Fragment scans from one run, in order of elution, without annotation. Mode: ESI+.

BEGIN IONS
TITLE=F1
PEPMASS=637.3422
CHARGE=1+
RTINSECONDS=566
165.0315 15
241.0630 7
297.1258 12
353.1885 100
525.2206 25
581.2829 99
637.3429 99
END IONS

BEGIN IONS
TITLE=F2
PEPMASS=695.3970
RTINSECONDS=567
353.1886 7
581.2802 17
637.3421 100
695.3969 44
END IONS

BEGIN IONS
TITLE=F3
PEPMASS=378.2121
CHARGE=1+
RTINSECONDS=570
97.0827 82
99.0027 84
101.0489 37
111.0028 44
113.1210 39
115.0891 56
123.0918 31
137.1700 25
138.0889 14
141.1370 34
142.1014 14
149.1358 11
155.0864 12
157.1389 44
171.0814 15
191.2146 16
231.1429 11
248.1407 60
290.3072 13
311.1945 13
320.2521 18
327.2063 13
336.2944 15
343.3051 13
359.2446 19
360.1877 100
361.1271 53
378.2092 12
END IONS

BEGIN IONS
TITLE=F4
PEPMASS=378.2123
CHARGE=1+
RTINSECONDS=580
97.0740 34
109.1235 22
111.1280 44
113.0096 38
115.0425 54
123.0977 35
124.1403 12
125.1309 11
131.0305 13
137.1629 10
139.1544 17
141.1517 46
142.1365 18
150.9729 11
155.1488 13
157.1448 39
159.1782 13
177.2024 10
191.0117 14
230.9039 26
248.2202 59
289.2504 16
318.2101 22
342.4092 13
343.2356 41
359.3652 26
360.3407 100
361.2386 74
END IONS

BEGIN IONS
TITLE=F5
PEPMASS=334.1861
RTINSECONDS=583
90.9901 8
101.1402 18
111.1341 14
113.1553 14
115.1455 33
127.1418 9
131.1147 9
139.0337 6
141.1416 9
149.0868 27
157.1291 20
162.1642 5
165.1300 5
167.2030 16
169.1353 19
171.1157 39
173.1351 5
187.2346 8
204.1035 9
217.1558 4
235.2166 5
274.2239 23
288.3422 8
292.2701 4
298.3634 7
299.1936 14
316.2224 100
317.2344 94
END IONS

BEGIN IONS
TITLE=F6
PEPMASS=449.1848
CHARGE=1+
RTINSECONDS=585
147.0562 8
243.0194 100
389.2826 4
393.1544 4
417.1417 24
430.3425 5
431.3534 20
END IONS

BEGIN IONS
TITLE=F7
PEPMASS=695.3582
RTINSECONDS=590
335.3194 12
379.2914 13
391.2681 18
393.2372 18
423.3599 16
435.3409 16
451.3260 25
463.3705 12
464.7881 12
491.4048 12
493.1210 11
563.2692 13
565.3602 57
581.2593 17
591.4814 26
595.4352 11
607.0141 16
607.6398 11
621.6324 14
634.6664 14
635.5083 33
637.4517 26
649.7128 12
651.5696 12
660.6312 11
676.5879 18
677.5521 100
678.6215 20
END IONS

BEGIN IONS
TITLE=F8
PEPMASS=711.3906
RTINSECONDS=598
123.0417 6
369.1830 100
447.1703 29
621.3105 5
653.3366 11
711.3871 6
END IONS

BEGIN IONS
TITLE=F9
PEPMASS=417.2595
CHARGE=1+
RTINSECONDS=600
121.1194 4
123.0943 8
137.0984 6
151.1960 5
177.1747 7
197.1124 4
213.1105 6
215.0723 6
233.2148 4
269.1617 5
279.3286 5
283.1477 8
285.2328 5
297.2912 35
305.1281 5
319.2116 5
329.0567 16
343.2872 7
354.3872 4
357.1929 23
359.2985 8
361.2190 24
371.3728 10
381.2785 14
382.1958 5
389.3235 8
399.2477 100
400.2676 53
END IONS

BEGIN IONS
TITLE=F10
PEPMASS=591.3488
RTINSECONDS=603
329.1909 7
339.3970 4
359.2159 5
363.1055 6
375.3422 6
387.1090 8
403.2958 7
405.1709 6
417.3523 5
419.3335 6
461.3889 23
477.2862 7
503.4493 14
515.4313 9
517.3076 11
529.5483 14
530.6153 6
531.4172 28
532.8113 7
533.5370 16
545.5186 7
547.4544 5
555.2542 12
556.3627 5
572.5756 13
573.4539 100
574.4923 48
582.6735 8
END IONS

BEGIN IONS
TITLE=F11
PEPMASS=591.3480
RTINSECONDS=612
229.0048 6
253.1083 5
291.3078 5
308.9889 5
310.9794 5
327.2152 6
401.3846 5
403.2360 5
461.4140 19
477.3871 6
489.5146 5
491.3274 6
497.4072 5
503.3972 9
514.3166 5
515.2742 6
517.4672 13
529.5391 13
531.4495 18
533.2856 24
545.5264 9
547.3964 10
555.5424 6
556.4332 6
572.6542 17
573.4792 100
574.5223 57
582.8835 6
END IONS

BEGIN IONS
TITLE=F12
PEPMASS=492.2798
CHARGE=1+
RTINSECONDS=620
113.0836 15
123.0745 20
125.0623 10
139.1263 7
141.1467 9
157.1097 19
181.0258 8
197.1744 7
248.1990 10
345.2623 9
362.2099 40
404.1837 8
417.3474 10
425.2386 7
429.3029 8
431.6946 15
432.3889 22
433.4309 10
434.3579 13
441.3416 7
446.4568 9
456.5070 14
457.3994 23
462.1761 6
473.4455 51
474.3649 100
475.3672 60
483.6833 19
END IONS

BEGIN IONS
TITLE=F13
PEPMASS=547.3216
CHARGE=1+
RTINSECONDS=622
325.2845 4
341.2454 4
357.1653 4
417.3542 23
459.4453 10
470.4622 6
471.4674 5
473.2330 12
487.2416 23
488.3264 5
489.3257 13
501.4488 9
503.5256 5
511.3863 14
512.3777 10
528.4737 12
529.4581 100
530.4360 45
END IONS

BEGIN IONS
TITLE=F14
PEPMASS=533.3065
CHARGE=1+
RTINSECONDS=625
255.1779 7
325.2578 4
329.1654 5
343.2191 8
345.1593 7
347.3308 4
360.2481 5
403.2678 19
429.2927 5
433.3891 5
439.2190 7
445.4574 18
457.2861 7
459.2821 10
471.4321 7
473.2295 25
474.1240 6
475.2676 17
487.4665 10
489.3707 8
497.4302 16
498.3637 8
515.2877 100
516.2780 29
521.7792 5
524.9026 25
END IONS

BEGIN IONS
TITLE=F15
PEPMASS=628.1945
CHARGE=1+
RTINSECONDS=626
207.1040 6
223.0386 40
225.0058 5
355.0983 28
371.1350 100
445.1616 33
593.1755 40
610.5386 10
611.4390 12
END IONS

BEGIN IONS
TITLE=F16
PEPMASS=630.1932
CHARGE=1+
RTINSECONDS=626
207.1293 6
223.0597 47
224.1398 14
225.0728 19
226.1514 5
253.1823 6
283.1658 7
297.1854 5
355.1759 14
356.1703 11
357.0381 18
371.0971 74
372.0980 41
373.1465 100
425.3254 5
439.3680 4
445.1260 27
446.1917 17
447.1841 45
469.0660 5
497.3584 8
500.3618 12
511.4469 5
594.2418 13
595.2995 56
611.4240 8
612.3754 30
613.3811 23
END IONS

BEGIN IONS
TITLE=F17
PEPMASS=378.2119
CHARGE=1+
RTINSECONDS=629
97.0786 33
99.0433 70
101.1371 26
109.1251 15
111.0701 24
117.9820 11
123.1525 49
125.1150 9
130.9967 10
137.1295 24
138.1242 8
139.1528 10
141.1582 21
151.1800 8
155.1112 11
156.9748 28
171.1810 11
191.0582 15
193.1941 9
231.1703 18
248.2400 31
250.2965 14
278.1884 11
318.2406 23
319.2096 10
343.3049 19
360.2366 74
361.1728 100
END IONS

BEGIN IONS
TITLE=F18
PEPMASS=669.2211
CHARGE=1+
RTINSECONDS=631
236.9833 24
251.2082 18
309.1394 20
311.1551 17
325.3100 20
353.1392 18
365.2145 18
367.2222 23
381.1760 20
397.3782 22
423.3345 27
425.2461 26
439.2664 19
469.4028 18
481.3736 17
521.3659 16
539.4064 100
553.4297 20
569.5280 17
581.3836 29
593.3271 20
595.4355 27
609.4795 32
611.4420 41
633.6664 17
650.9188 62
651.6069 65
652.6025 25
END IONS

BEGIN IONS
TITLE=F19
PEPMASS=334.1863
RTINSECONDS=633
97.0738 27
99.0329 8
111.1412 9
115.0701 16
123.0157 12
131.0063 10
139.1214 6
141.0686 7
149.1603 15
153.0463 6
155.2024 6
157.1094 24
163.1012 5
167.2035 6
169.0706 30
171.1654 24
183.1779 5
187.1678 4
204.1529 6
215.1421 5
267.2214 6
274.2159 9
288.2979 6
292.3078 5
299.3234 9
306.3270 4
316.2391 55
317.1953 100
END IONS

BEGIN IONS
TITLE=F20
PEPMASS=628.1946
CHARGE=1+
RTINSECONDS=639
279.1198 11
295.2309 15
309.1573 13
311.3426 10
323.2446 11
325.2420 17
355.3087 10
381.3067 10
383.2299 19
415.3272 18
439.2927 15
455.3997 13
496.6946 14
497.3771 26
498.3884 14
513.4122 10
539.3612 28
540.2856 14
551.2623 18
553.3262 11
567.5107 20
568.3832 14
569.4902 19
570.3976 20
593.4240 40
609.4045 47
610.5070 66
611.4430 100
END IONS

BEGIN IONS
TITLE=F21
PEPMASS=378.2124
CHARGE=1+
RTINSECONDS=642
95.1098 17
97.0880 35
99.0476 61
109.1240 19
111.0744 34
113.1020 34
115.0601 48
121.1409 9
123.0775 33
131.1406 13
137.1452 20
141.1171 24
142.1065 10
154.9414 19
157.0013 29
169.2200 9
171.1198 10
191.1036 10
231.2207 10
248.1967 41
287.1477 9
311.2188 8
318.1073 16
336.3488 10
343.1825 15
359.3059 29
360.2939 100
361.2065 60
END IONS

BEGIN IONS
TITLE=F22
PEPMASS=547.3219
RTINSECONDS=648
123.1171 7
237.2240 5
270.1891 6
279.0221 5
286.2068 5
311.2822 5
341.2509 6
345.3922 5
361.1911 6
375.2104 5
401.2615 5
403.3726 5
415.3394 8
417.2296 26
459.3582 13
471.4346 6
473.3854 9
485.2224 7
487.3081 21
489.4619 15
501.3661 6
503.3767 13
511.4383 12
512.3596 9
515.2482 5
528.5321 19
529.4617 100
530.4038 56
END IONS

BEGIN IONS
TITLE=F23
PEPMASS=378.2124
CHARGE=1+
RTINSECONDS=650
97.1312 27
99.0426 69
101.1201 26
111.0410 39
113.1129 35
115.0392 53
127.0368 10
129.1003 8
131.0806 9
137.1320 14
141.0851 33
156.9648 29
159.1229 9
171.1452 15
191.1304 12
195.1142 9
220.1485 9
222.2231 8
231.2216 20
248.1204 36
257.1499 10
301.0821 10
311.3180 9
318.2266 22
342.0257 13
343.2493 17
360.1403 100
361.2467 78
END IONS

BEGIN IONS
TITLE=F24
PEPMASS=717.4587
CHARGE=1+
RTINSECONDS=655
191.1508 11
410.1891 4
532.1998 8
588.3569 5
643.8366 6
644.4506 29
699.5270 12
700.5074 100
END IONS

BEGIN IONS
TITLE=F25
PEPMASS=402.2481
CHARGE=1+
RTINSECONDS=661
123.1525 10
149.1005 5
151.1524 5
179.1669 6
269.3043 10
271.1333 6
273.1740 6
283.3220 57
284.3414 14
291.1616 7
301.3294 4
303.0154 5
305.0564 4
311.1745 7
312.1996 4
315.1851 5
329.0351 31
343.3129 11
345.2535 16
347.2296 7
357.3192 7
359.3994 4
361.3143 9
367.3194 10
368.2799 8
375.2683 5
385.2435 100
386.3160 32
END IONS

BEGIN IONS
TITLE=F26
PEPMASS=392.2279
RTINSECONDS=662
97.0697 28
99.0904 38
101.1389 12
113.1553 46
123.1235 22
127.1360 14
148.9670 78
150.1386 38
157.1344 23
167.1259 11
167.9953 12
227.2464 9
245.2886 9
261.1738 10
262.2289 28
280.2842 49
303.3289 9
315.1551 11
329.2496 22
332.2934 23
333.3191 14
341.2614 16
346.3000 11
356.0307 30
357.1595 46
373.4337 33
374.3092 100
375.2597 93
END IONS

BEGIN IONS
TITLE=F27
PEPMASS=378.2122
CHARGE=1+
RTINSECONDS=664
97.1052 42
99.0915 59
101.1223 40
111.1387 26
113.1434 43
115.1509 52
123.1153 56
133.1516 10
137.1549 16
139.1148 14
141.1750 36
142.1880 18
143.1451 11
155.1466 10
157.1544 33
167.2117 12
191.1353 10
248.1360 41
289.3231 20
315.3405 12
318.2453 24
320.3493 15
327.2625 12
343.2385 28
354.8944 10
359.2807 42
360.3320 100
361.2058 63
END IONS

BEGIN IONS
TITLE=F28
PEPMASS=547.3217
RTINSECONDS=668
95.0855 100
97.0647 47
97.1009 42
99.0446 46
109.1013 93
111.0801 54
113.0596 84
121.1014 100
123.0417 68
123.0812 78
123.1168 69
133.0865 71
135.1172 52
137.0973 39
137.1322 45
164.9216 95
181.0845 37
195.0995 42
209.1185 44
219.2113 40
237.1124 41
237.2231 82
262.8983 50
269.1408 37
342.7312 37
487.2301 56
505.1674 49
529.3951 41
END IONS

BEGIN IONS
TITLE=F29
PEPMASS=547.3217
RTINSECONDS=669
311.3094 8
343.3068 7
345.1754 4
359.1760 5
416.4181 4
417.3015 22
443.3488 5
447.4197 4
459.3210 11
470.3472 4
471.3454 4
473.4353 7
485.4095 5
487.3083 23
489.2965 13
491.3643 5
503.2564 10
511.3182 5
512.2669 9
528.6665 18
529.4474 100
530.4293 38
538.9744 4
END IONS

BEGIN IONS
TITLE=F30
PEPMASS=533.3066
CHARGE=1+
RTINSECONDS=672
211.0534 6
255.2444 7
289.2101 6
329.3144 8
331.2319 6
343.2125 10
345.2657 8
347.2923 5
359.2064 6
375.3207 5
401.4082 7
403.2477 21
419.4146 6
433.4588 7
445.3714 16
457.3487 10
459.4297 8
471.4509 9
473.3277 28
475.2703 26
487.4620 11
489.2022 12
497.3321 12
498.3691 13
515.4615 100
516.4098 28
521.8679 11
524.8901 29
END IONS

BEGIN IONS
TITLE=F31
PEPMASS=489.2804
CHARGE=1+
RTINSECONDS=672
123.1658 10
255.1926 10
284.2814 5
317.2520 9
329.2396 5
357.2817 7
359.2365 9
373.3240 5
375.3629 7
377.0995 13
387.3167 8
389.2304 8
391.1939 6
401.1009 39
413.3684 6
415.0551 26
427.4846 9
429.2379 19
431.1738 18
433.3365 11
443.5135 7
445.1634 9
453.3864 16
454.4477 13
461.4333 6
471.4334 100
472.4208 48
480.7653 37
END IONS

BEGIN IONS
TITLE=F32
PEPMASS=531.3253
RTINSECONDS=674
253.0981 8
269.2498 9
287.1814 8
327.2155 8
341.2314 12
371.2976 9
385.2184 9
389.3848 8
399.2317 13
401.2631 36
410.4024 33
437.3096 8
443.3474 27
455.3199 13
457.3231 9
469.2828 10
471.3309 35
473.3962 23
474.3717 12
475.3537 9
485.5269 8
495.2935 17
496.3343 18
499.3371 9
512.4463 16
513.4177 100
514.2997 50
522.5023 8
END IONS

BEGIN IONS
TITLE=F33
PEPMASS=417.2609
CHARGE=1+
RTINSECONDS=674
123.0958 6
209.2095 4
227.1692 4
245.1909 5
255.1876 5
263.1738 4
269.2247 6
271.1563 5
283.3054 9
297.3389 5
329.2380 17
339.2570 4
343.2527 10
357.1189 17
359.2469 8
371.3835 8
373.1767 4
375.1646 4
381.3976 15
399.2600 100
400.2833 47
END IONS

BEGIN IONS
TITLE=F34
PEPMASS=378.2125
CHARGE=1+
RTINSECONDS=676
85.1055 23
95.1174 14
97.0868 61
99.1214 47
101.1208 31
109.0683 25
113.0814 37
115.1176 73
123.1161 31
137.1431 17
139.0335 11
141.0813 23
151.1243 19
155.0034 13
157.1158 50
171.0862 32
231.1183 21
248.1330 40
285.2993 12
286.8485 12
289.3216 23
290.2469 14
314.2104 13
318.2512 25
343.2097 18
359.3023 13
360.3398 87
361.2003 100
END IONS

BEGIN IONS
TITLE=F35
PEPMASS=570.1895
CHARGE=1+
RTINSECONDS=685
325.2037 5
371.1111 17
372.1032 4
373.1147 20
439.3662 4
509.3200 5
521.0754 100
535.3253 5
551.3929 9
552.4339 11
553.4158 35
561.6149 4
END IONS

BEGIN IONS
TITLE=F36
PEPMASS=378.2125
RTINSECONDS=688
97.0862 41
99.0950 100
101.1125 26
109.1203 20
111.0870 33
113.1270 35
114.9917 74
123.1239 23
124.9990 15
137.1821 18
139.1825 15
141.1832 27
151.0714 12
155.0524 14
157.1062 17
171.1943 12
195.1437 17
231.1686 20
248.0402 68
289.2993 17
301.2145 11
311.2447 12
318.1971 28
321.1933 37
332.2173 12
343.0997 32
360.3050 87
361.2123 90
END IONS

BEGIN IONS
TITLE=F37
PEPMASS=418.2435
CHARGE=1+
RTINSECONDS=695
95.0857 51
99.0441 34
109.1015 71
123.0810 100
123.1171 58
149.1319 34
195.1234 32
197.0856 27
222.8309 29
234.8579 30
306.1345 34
314.3684 28
357.9402 32
363.1537 30
388.3033 32
401.3091 55
END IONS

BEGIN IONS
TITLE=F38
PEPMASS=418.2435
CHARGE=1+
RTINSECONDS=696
123.1548 8
127.1386 5
167.1098 4
177.1620 5
195.2393 14
247.0301 4
261.1611 5
275.1630 7
287.3296 5
305.1814 5
313.2981 7
319.2987 5
341.3311 5
343.3627 5
345.2480 6
357.3528 4
359.2700 20
361.2206 16
363.2195 23
373.2587 10
375.2148 9
377.3142 6
383.3652 11
384.1932 10
391.4193 8
400.3404 11
401.3300 100
402.3257 25
END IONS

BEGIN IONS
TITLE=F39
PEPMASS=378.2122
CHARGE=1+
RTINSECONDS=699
97.0449 50
99.0224 56
101.1165 29
109.0187 9
111.1374 26
113.1208 22
115.0054 44
123.1191 24
131.1019 6
141.1421 20
142.1360 7
151.1730 11
155.1146 6
157.1392 43
191.1175 16
197.0923 7
231.1552 9
248.1776 40
260.8995 8
301.2247 9
318.2886 22
319.3128 7
322.1017 7
342.0624 9
343.2203 12
360.2146 100
361.2387 65
363.3618 9
END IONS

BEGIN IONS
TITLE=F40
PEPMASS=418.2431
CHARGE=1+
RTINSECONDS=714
97.0644 45
99.0443 61
109.1009 66
123.0805 100
123.1176 60
223.8349 42
331.2914 63
348.1816 80
401.3014 70
408.2819 47
END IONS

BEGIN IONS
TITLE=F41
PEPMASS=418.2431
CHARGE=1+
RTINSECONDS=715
123.0597 7
127.1599 5
151.1351 5
233.1517 6
255.2015 5
275.1771 11
289.2157 5
293.1289 5
319.2847 6
331.3482 15
342.2158 7
345.3031 13
357.3582 5
359.2272 20
361.1400 14
363.1812 32
373.3842 7
375.2492 9
383.3283 11
384.1983 9
401.3528 100
402.2939 32
END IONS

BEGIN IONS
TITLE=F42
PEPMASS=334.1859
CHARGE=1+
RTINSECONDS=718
95.0947 10
97.1358 35
99.1230 12
101.0551 31
111.0456 11
113.1412 21
115.1048 31
123.0508 10
125.1411 11
141.0926 8
149.0721 20
152.9698 12
157.1346 18
167.2034 31
169.1180 30
171.2018 22
187.2075 9
193.9925 9
204.1103 15
207.0997 10
226.2394 7
271.2939 7
274.2614 26
297.9604 11
299.2391 10
306.3430 14
316.2573 100
317.2092 99
END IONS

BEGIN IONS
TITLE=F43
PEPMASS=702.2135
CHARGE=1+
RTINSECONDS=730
102.0605 5
149.0456 12
184.0735 25
215.9758 4
223.0641 25
225.0435 12
257.2428 5
267.0004 9
281.0517 29
285.0106 26
298.9210 5
299.0261 4
299.0631 20
341.0175 24
355.0710 100
359.0296 30
414.2131 6
429.0901 11
511.1880 5
END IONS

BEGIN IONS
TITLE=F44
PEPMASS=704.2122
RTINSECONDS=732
207.0866 4
223.1210 15
223.9479 6
225.1267 9
281.1245 6
297.1046 11
298.0897 5
299.1494 6
355.0608 13
356.1977 8
357.1734 19
371.1567 20
372.1456 11
373.0967 27
429.0623 16
430.0628 20
431.1301 49
445.1291 28
446.2046 19
447.1125 74
465.1305 4
653.2531 11
669.0837 100
685.3647 4
686.6822 8
END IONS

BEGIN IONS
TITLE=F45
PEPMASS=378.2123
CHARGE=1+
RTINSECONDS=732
85.0713 11
96.0390 11
101.1215 21
113.1002 32
115.1219 44
121.1521 11
123.1209 37
137.0888 11
139.0111 13
141.1116 41
142.0972 20
153.1561 9
155.1948 7
157.0812 32
159.2051 11
177.1241 8
191.1917 10
206.1588 8
248.0807 43
290.3267 9
316.1660 9
318.1448 18
342.1965 16
343.2834 17
359.3635 33
360.3275 100
361.3022 48
362.9140 7
END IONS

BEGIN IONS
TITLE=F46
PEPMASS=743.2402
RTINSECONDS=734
253.1376 29
267.1798 22
307.2614 21
323.3120 20
346.2615 34
353.0561 18
383.2551 30
395.2983 19
425.3011 23
427.2310 31
455.2610 22
481.3215 18
497.3764 25
513.3146 39
524.4949 22
525.3398 23
555.3536 26
564.3260 33
607.5244 19
613.2826 74
655.4440 21
683.4388 77
685.4079 37
699.4407 24
707.6676 23
724.5817 43
725.6003 100
726.5435 39
END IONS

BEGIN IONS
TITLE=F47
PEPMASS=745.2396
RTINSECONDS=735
184.1423 9
311.1534 8
383.2349 6
443.3086 8
461.1743 6
481.3033 7
485.1646 8
499.2244 6
531.2529 9
557.3539 15
560.6647 7
561.5118 9
572.9560 6
614.4506 6
615.3593 28
647.2723 6
657.4720 17
671.4005 11
683.3623 9
684.4534 6
685.4670 100
686.5032 61
687.6572 10
699.4515 6
709.2753 7
726.7076 18
727.5739 39
728.6710 11
END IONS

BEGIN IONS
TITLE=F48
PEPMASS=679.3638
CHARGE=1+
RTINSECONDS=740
184.1720 23
337.2791 10
348.1054 11
362.8881 14
365.1315 10
393.4846 14
449.3124 15
451.4475 13
459.4650 11
463.2187 10
464.1981 10
477.4337 9
491.1786 18
547.4708 13
549.3025 48
591.4656 11
603.5041 9
605.2252 10
607.4095 9
619.5238 36
621.2481 32
622.2596 12
623.5479 17
625.4429 9
643.6042 10
660.4453 9
661.5517 100
662.6453 57
END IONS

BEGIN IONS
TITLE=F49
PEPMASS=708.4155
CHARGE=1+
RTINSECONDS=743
251.1740 4
334.1699 6
417.4590 4
578.4684 6
603.9908 7
621.3633 100
622.3707 29
648.3907 5
650.2667 9
689.7377 12
690.7243 15
691.4577 6
END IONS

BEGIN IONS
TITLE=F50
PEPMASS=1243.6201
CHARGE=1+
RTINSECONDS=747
435.2207 4
621.3076 92
622.3336 100
623.3796 75
END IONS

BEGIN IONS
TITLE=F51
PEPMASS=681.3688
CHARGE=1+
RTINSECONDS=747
184.1071 4
221.0746 4
279.2780 9
335.2167 4
353.2585 5
369.2340 6
379.3832 7
440.4281 4
449.2068 6
455.4011 4
479.5676 4
495.4193 7
518.6180 9
551.3678 9
561.3426 6
567.6942 6
579.5842 5
583.2089 5
603.4911 4
621.3534 36
622.3672 100
623.1464 13
625.5481 4
639.4517 33
662.4985 7
663.6599 5
END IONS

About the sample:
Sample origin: Homo sapiens
MS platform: LTQ Orbitrap Velos
Preparation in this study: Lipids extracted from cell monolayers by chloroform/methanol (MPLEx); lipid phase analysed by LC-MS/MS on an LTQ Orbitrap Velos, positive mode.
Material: hepatocarcinoma cell line cells
Extract: chloroform/methanol lipid phase (MPLEx)
Treatment: Ebola virus infection
Time: 72 h
Method: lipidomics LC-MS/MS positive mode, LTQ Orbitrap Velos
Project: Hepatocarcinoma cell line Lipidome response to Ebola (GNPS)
